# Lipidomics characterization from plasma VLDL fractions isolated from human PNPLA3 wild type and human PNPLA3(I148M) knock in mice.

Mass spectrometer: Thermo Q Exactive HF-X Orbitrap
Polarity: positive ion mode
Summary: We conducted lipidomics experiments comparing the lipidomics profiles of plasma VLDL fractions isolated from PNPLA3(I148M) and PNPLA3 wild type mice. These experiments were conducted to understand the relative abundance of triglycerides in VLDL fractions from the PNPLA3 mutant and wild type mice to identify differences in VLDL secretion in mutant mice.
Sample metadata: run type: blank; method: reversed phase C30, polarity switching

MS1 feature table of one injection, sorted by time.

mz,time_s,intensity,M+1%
484.411,202,6.5e4,-
371.399,204,1.0e5,-
532.316,205,1.3e5,-
676.500,205,1.2e5,-
259.206,215,6.6e4,-
483.368,216,7.0e4,-
352.285,218,1.1e5,-
378.358,219,6.9e4,-
461.324,220,1.1e5,-
383.279,220,7.5e4,-
448.839,220,6.6e4,-
444.263,221,1.5e5,-
339.252,221,1.1e5,-
440.372,221,1.0e5,-
221.154,221,6.9e4,-
222.135,221,6.5e4,-
395.316,222,1.2e5,-
283.189,223,7.0e4,-
285.298,224,2.2e5,-
429.405,226,6.7e4,-
368.316,227,1.1e5,-
470.351,231,9.5e4,-
354.409,231,7.7e4,-
281.122,236,6.5e4,-
461.324,237,6.6e4,-
463.343,237,6.5e4,-
308.279,244,6.9e4,-
559.132,260,7.2e4,-
371.101,268,1.5e5,-
335.255,271,6.4e4,-
368.425,272,1.8e5,33
487.484,280,1.0e5,-
275.146,283,7.6e4,-
267.172,283,6.4e4,-
270.315,287,2.0e5,-
266.173,287,6.7e4,-
256.087,291,2.0e5,-
201.008,291,1.8e5,-
305.157,291,1.7e5,-
266.223,291,1.0e5,-
298.274,291,9.0e4,-
531.387,291,8.8e4,-
520.333,291,8.4e4,-
243.019,291,8.2e4,-
429.319,291,8.2e4,-
211.144,291,7.6e4,-
392.337,293,6.6e4,-
279.106,293,6.5e4,-
436.363,298,7.3e4,-
285.298,310,1.7e5,-
298.347,310,6.5e4,-
586.453,310,6.4e4,-
353.324,313,6.6e4,-
272.155,313,7.6e4,-
441.330,314,6.4e4,-
384.447,317,7.2e4,-
275.277,322,1.7e5,-
225.160,322,7.4e4,-
204.134,322,6.8e4,-
287.081,322,6.8e4,-
309.131,322,6.6e4,-
256.087,323,1.8e5,-
201.008,323,1.3e5,-
305.157,323,1.2e5,-
243.019,323,6.6e4,-
201.123,323,6.5e4,-
223.988,324,8.7e4,-
211.144,324,7.7e4,-
660.517,324,7.3e4,-
378.358,327,6.4e4,-
531.387,330,6.4e4,-
540.411,339,7.0e4,-
431.384,340,1.6e5,-
277.069,344,8.4e4,-
297.122,346,6.6e4,-
429.319,348,7.0e4,-
287.147,348,6.8e4,-
450.379,348,6.5e4,-
378.321,348,6.5e4,-
608.474,353,7.4e4,-
378.358,354,6.4e4,-
206.154,358,6.4e4,-
443.183,359,7.5e4,-
564.448,359,1.0e5,-
202.217,360,6.9e4,-
283.213,360,6.4e4,-
339.214,360,6.4e4,-
204.117,361,7.5e4,-
424.282,362,6.5e4,-
520.421,363,1.3e5,-
633.150,367,8.5e4,-
476.395,370,1.5e5,-
371.101,371,8.4e4,-
275.146,371,6.6e4,-
429.319,372,6.5e4,-
231.159,374,7.0e4,-
437.324,375,6.7e4,-
586.453,383,7.8e4,-
249.146,384,6.7e4,-
339.051,384,6.4e4,-
251.223,385,6.6e4,-
235.119,385,6.5e4,-
222.135,385,6.4e4,-
283.213,387,6.5e4,-
333.240,388,7.2e4,-
228.269,389,7.8e4,-
265.202,389,7.6e4,-
254.169,389,7.3e4,-
307.249,389,6.8e4,-
777.576,390,7.1e4,-
201.123,390,7.1e4,-
293.209,390,6.5e4,-
313.117,391,6.4e4,-
531.387,391,6.8e4,-
293.270,391,6.5e4,-
338.217,393,7.1e4,-
202.217,393,6.8e4,-
398.363,394,1.0e5,-
424.897,394,9.4e4,-
378.321,394,8.6e4,-
432.238,394,8.2e4,-
512.301,394,6.6e4,-
601.472,395,2.0e5,-
717.613,395,1.7e5,38
269.210,395,1.1e5,-
226.099,395,8.5e4,-
385.293,395,7.1e4,-
466.375,395,6.9e4,-
546.286,395,6.9e4,-
319.034,395,6.6e4,-
258.279,396,8.4e4,-
353.193,396,6.8e4,-
296.207,396,6.4e4,-
201.160,397,8.3e4,-
572.464,398,1.1e5,-
393.297,398,6.7e4,-
791.592,399,1.3e5,-
820.599,399,9.0e4,-
369.348,399,8.0e4,-
266.197,399,7.9e4,-
405.126,399,7.8e4,-
217.155,399,7.7e4,-
210.087,399,6.8e4,-
323.183,399,1.3e5,-
313.198,399,1.3e5,-
517.257,399,8.4e4,-
441.330,399,8.3e4,-
475.393,399,8.0e4,-
259.206,399,7.9e4,-
283.188,399,7.5e4,-
313.117,399,7.4e4,-
510.401,399,7.1e4,-
848.631,399,7.0e4,-
310.310,399,6.8e4,-
231.135,399,6.7e4,-
528.438,400,1.0e5,-
211.093,400,9.7e4,-
313.162,400,7.4e4,-
265.091,400,7.2e4,-
241.070,401,8.3e4,-
479.349,402,1.1e5,-
424.283,402,7.1e4,-
287.200,403,7.3e4,-
203.150,404,8.3e4,-
313.235,404,7.1e4,-
429.240,405,1.0e5,-
368.425,405,1.0e5,-
353.324,405,8.7e4,-
368.316,405,8.4e4,-
371.101,405,7.8e4,-
240.190,405,7.2e4,-
215.175,405,7.1e4,-
339.051,405,6.9e4,-
222.112,405,6.7e4,-
407.334,406,1.3e5,-
524.418,406,8.8e4,-
268.102,406,7.9e4,-
309.130,407,8.7e4,-
335.219,407,7.6e4,-
307.249,407,7.4e4,-
430.364,407,1.9e5,-
231.120,407,9.1e4,-
424.897,407,8.0e4,-
222.135,407,7.9e4,-
760.578,408,2.2e5,-
747.566,408,1.8e5,-
733.550,408,1.2e5,-
256.154,408,8.4e4,-
464.395,408,7.5e4,-
463.343,408,7.2e4,-
469.393,409,1.9e5,-
645.498,409,1.7e5,-
834.615,409,1.4e5,52
318.300,409,1.1e5,-
484.411,409,1.1e5,-
470.351,409,9.6e4,-
204.124,409,7.8e4,-
302.233,409,7.4e4,-
520.333,409,7.3e4,-
364.305,410,1.1e5,-
230.175,410,1.0e5,-
339.214,410,8.6e4,-
323.146,410,8.1e4,-
393.297,410,7.5e4,-
287.147,410,7.5e4,-
385.351,411,1.1e5,-
221.153,411,7.0e4,-
804.605,412,1.5e5,-
689.524,412,1.3e5,-
340.332,412,1.0e5,-
701.691,412,9.9e4,-
406.353,412,9.0e4,-
429.319,412,8.9e4,-
224.879,412,8.5e4,-
378.358,412,8.1e4,-
333.240,412,7.9e4,-
321.240,412,6.7e4,-
328.285,413,1.3e5,-
450.379,413,1.0e5,-
201.160,413,8.9e4,-
320.036,413,8.3e4,-
295.224,413,7.0e4,-
366.300,413,6.5e4,-
339.373,414,1.0e5,-
512.301,414,8.9e4,-
776.573,414,1.6e5,-
452.358,414,1.3e5,-
496.385,414,1.2e5,-
616.490,414,1.1e5,-
378.321,414,1.0e5,-
660.516,414,9.9e4,-
313.162,414,9.3e4,-
258.156,414,9.0e4,-
293.270,414,8.7e4,-
295.213,414,8.6e4,-
222.135,414,8.3e4,-
215.175,414,8.2e4,-
308.279,414,7.6e4,-
361.184,414,6.6e4,-
215.220,415,8.6e4,-
475.393,415,8.1e4,-
217.120,415,7.4e4,-
479.348,416,1.4e5,-
408.332,416,1.3e5,-
291.253,416,9.4e4,-
270.156,416,9.3e4,-
286.238,416,7.2e4,-
345.047,416,7.1e4,-
758.222,416,6.9e4,-
293.197,416,6.4e4,-
761.582,417,1.0e5,-
266.196,417,9.9e4,-
313.996,417,7.9e4,-
531.386,417,7.7e4,-
487.361,418,1.1e5,-
240.190,418,7.2e4,-
337.198,418,6.9e4,-
848.632,419,9.8e4,-
323.219,419,9.8e4,-
256.227,419,9.1e4,-
327.300,419,8.3e4,-
345.188,419,8.1e4,-
480.391,419,7.7e4,-
201.123,419,7.6e4,-
319.034,420,8.4e4,-
706.642,420,7.2e4,-
264.181,420,7.0e4,-
216.146,421,1.0e5,-
429.319,421,9.6e4,-
420.368,422,2.0e5,-
391.342,422,8.9e4,-
835.619,422,7.4e4,-
453.398,422,1.8e5,-
701.691,422,9.6e4,-
256.087,422,8.8e4,-
321.204,422,7.4e4,-
234.206,422,7.3e4,-
319.224,422,6.9e4,-
298.274,422,6.7e4,-
424.282,422,6.6e4,-
347.058,423,8.3e4,-
261.242,423,8.3e4,-
335.978,423,8.0e4,-
225.160,423,7.6e4,-
245.194,423,7.6e4,-
278.269,423,6.7e4,-
224.881,424,9.8e4,-
466.375,424,9.7e4,-
760.667,425,2.1e5,-
381.340,425,1.2e5,-
392.337,425,1.1e5,-
270.156,425,8.5e4,-
201.123,425,8.5e4,-
287.182,425,8.3e4,-
464.395,425,8.0e4,-
333.240,425,7.7e4,-
353.324,425,7.7e4,-
313.162,425,7.5e4,-
309.131,426,9.9e4,-
457.350,426,8.9e4,-
420.332,427,1.6e5,-
531.387,427,9.4e4,-
385.293,427,8.5e4,-
616.490,428,1.0e5,-
353.155,428,9.5e4,-
371.101,428,8.7e4,-
386.326,428,8.6e4,-
405.125,428,7.9e4,-
222.112,428,7.4e4,-
470.350,428,6.9e4,-
786.686,429,1.4e5,-
396.347,429,1.1e5,-
440.385,429,8.9e4,-
256.154,429,8.6e4,-
540.411,429,8.4e4,-
267.193,429,7.6e4,-
323.145,429,7.4e4,-
253.177,429,7.2e4,-
365.192,429,6.6e4,-
356.285,430,7.3e4,-
549.536,430,7.2e4,-
305.157,430,6.7e4,-
242.161,430,6.4e4,-
673.529,431,1.9e5,-
378.358,431,9.0e4,-
302.234,431,7.9e4,-
510.402,432,9.4e4,-
339.052,432,8.3e4,-
398.363,432,8.0e4,-
230.175,432,7.3e4,-
296.207,432,6.7e4,-
287.081,432,6.4e4,-
295.224,433,8.8e4,-
215.175,433,8.4e4,-
231.120,433,8.1e4,-
286.238,433,7.5e4,-
436.341,434,1.1e5,-
701.691,434,1.1e5,-
277.202,434,8.9e4,-
733.551,434,6.9e4,-
298.274,434,6.6e4,-
719.608,435,8.2e4,-
413.324,435,7.0e4,-
243.207,435,6.5e4,-
740.700,436,1.0e5,-
231.159,436,9.7e4,-
240.181,436,9.0e4,-
241.070,436,8.9e4,-
295.249,436,8.7e4,-
333.240,436,7.8e4,-
261.242,436,7.1e4,-
409.372,437,1.4e5,-
208.170,437,1.2e5,-
785.688,437,8.6e4,-
293.209,437,8.3e4,-
265.091,437,7.8e4,-
337.161,437,7.7e4,-
227.212,438,1.1e5,-
270.156,438,1.0e5,-
280.176,438,1.0e5,-
770.718,438,8.5e4,-
706.642,438,8.2e4,-
766.717,438,7.3e4,-
720.653,439,1.4e5,-
216.159,439,7.6e4,-
255.075,439,7.4e4,-
204.134,439,7.1e4,-
716.631,439,1.7e5,-
249.146,439,8.0e4,-
335.219,439,7.9e4,-
353.193,439,7.6e4,-
278.160,439,7.1e4,-
305.029,439,6.8e4,-
294.228,440,1.0e5,-
268.102,440,8.9e4,-
296.207,440,6.6e4,-
759.673,441,1.6e5,-
771.673,441,1.0e5,-
229.191,441,9.5e4,-
769.714,442,1.6e5,-
875.756,442,1.6e5,64
327.202,442,1.2e5,-
327.300,442,9.1e4,-
459.380,442,7.8e4,-
297.240,442,7.4e4,-
231.135,442,7.2e4,-
762.693,443,1.2e5,-
345.047,443,1.0e5,-
258.156,443,8.8e4,-
685.620,443,7.5e4,-
393.297,444,1.1e5,-
424.897,444,8.8e4,-
446.342,444,7.7e4,-
263.187,444,6.7e4,-
212.176,445,8.3e4,-
528.437,445,7.2e4,-
313.996,445,6.5e4,-
226.138,445,6.4e4,-
760.696,446,1.3e5,-
234.206,446,7.6e4,-
